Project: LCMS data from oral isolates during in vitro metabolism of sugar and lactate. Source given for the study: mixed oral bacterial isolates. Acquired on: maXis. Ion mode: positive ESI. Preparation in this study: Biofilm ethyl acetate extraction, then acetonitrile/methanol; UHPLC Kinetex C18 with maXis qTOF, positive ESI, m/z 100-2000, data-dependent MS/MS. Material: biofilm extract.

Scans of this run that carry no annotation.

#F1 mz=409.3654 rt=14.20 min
119.083:10 129.985:13 130.066:12 146.112:9 150.128:11 161.131:9 175.146:9 184.071:12 275.088:10 275.250:10 364.162:11 365.323:9 368.384:10 393.358:9 406.342:10 407.215:9 407.328:16 409.364:100

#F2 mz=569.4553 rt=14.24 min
150.128:41 226.949:31 281.225:14 283.263:20 284.289:28 311.307:15 312.325:14 313.190:15 362.924:27 522.324:15 527.426:21 529.428:15 566.381:18 566.585:17 567.416:38 567.463:20 567.575:16 569.453:100

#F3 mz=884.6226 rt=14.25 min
217.103:58 270.984:23 346.165:12 374.160:41 430.918:15 438.486:14 646.213:12 714.483:13 716.454:12 730.520:19 733.498:13 734.474:19 735.492:16 736.498:15 772.490:18 824.579:17 825.606:12 884.616:100

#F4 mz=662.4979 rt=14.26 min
136.114:7 150.129:28 226.951:10 252.880:7 336.188:8 337.163:14 391.910:7 420.309:13 438.243:8 550.375:14 551.371:12 614.541:6 659.584:7 660.435:9 660.481:11 660.562:9 660.621:9 662.496:100

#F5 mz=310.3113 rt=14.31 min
158.964:8 175.028:9 176.063:8 205.079:7 224.106:6 269.084:8 272.980:6 295.024:7 308.174:8 310.311:100

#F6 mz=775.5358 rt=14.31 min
100.050:8 150.127:44 165.144:8 187.154:8 189.144:8 217.102:9 333.126:8 437.870:9 533.292:10 581.277:10 603.534:11 657.478:8 661.188:8 663.407:22 772.514:12 772.574:16 773.617:10 775.531:100

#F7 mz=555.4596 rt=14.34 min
150.125:12 156.135:9 191.175:6 216.922:10 218.119:6 226.956:9 254.284:14 358.952:6 514.410:6 515.419:8 516.234:6 538.513:6 552.630:8 553.387:9 553.455:10 553.549:8 553.611:15 555.456:100

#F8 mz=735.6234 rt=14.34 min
137.130:15 150.128:52 167.987:15 184.074:23 226.958:18 251.148:16 430.909:15 599.483:15 670.611:42 698.503:16 731.531:15 731.721:18 732.540:34 733.408:15 733.482:33 733.540:30 733.573:21 735.619:100

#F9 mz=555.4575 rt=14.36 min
171.068:8 216.924:6 254.279:7 268.298:6 282.308:6 288.217:6 339.378:6 354.906:6 362.933:6 513.393:9 516.532:6 552.464:6 552.551:12 552.607:10 552.626:8 553.398:11 553.554:11 555.457:100

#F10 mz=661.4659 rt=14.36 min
150.127:24 151.131:21 161.130:14 173.115:15 264.271:14 355.266:15 419.179:13 490.296:15 541.454:19 542.547:13 549.332:14 551.330:19 591.495:30 592.505:19 658.489:16 659.528:27 659.618:14 661.467:100

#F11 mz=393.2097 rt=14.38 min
136.114:7 158.962:7 192.137:4 228.230:7 284.294:6 321.243:4 325.021:5 348.278:4 375.171:7 390.317:7 391.146:5 391.228:5 393.211:100

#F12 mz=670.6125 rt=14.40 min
135.103:9 136.110:13 150.127:38 151.130:9 164.102:6 173.073:5 188.127:5 189.139:5 265.959:5 468.880:5 480.797:6 532.891:5 611.436:5 667.609:8 668.382:6 668.608:5 669.059:5 670.609:100
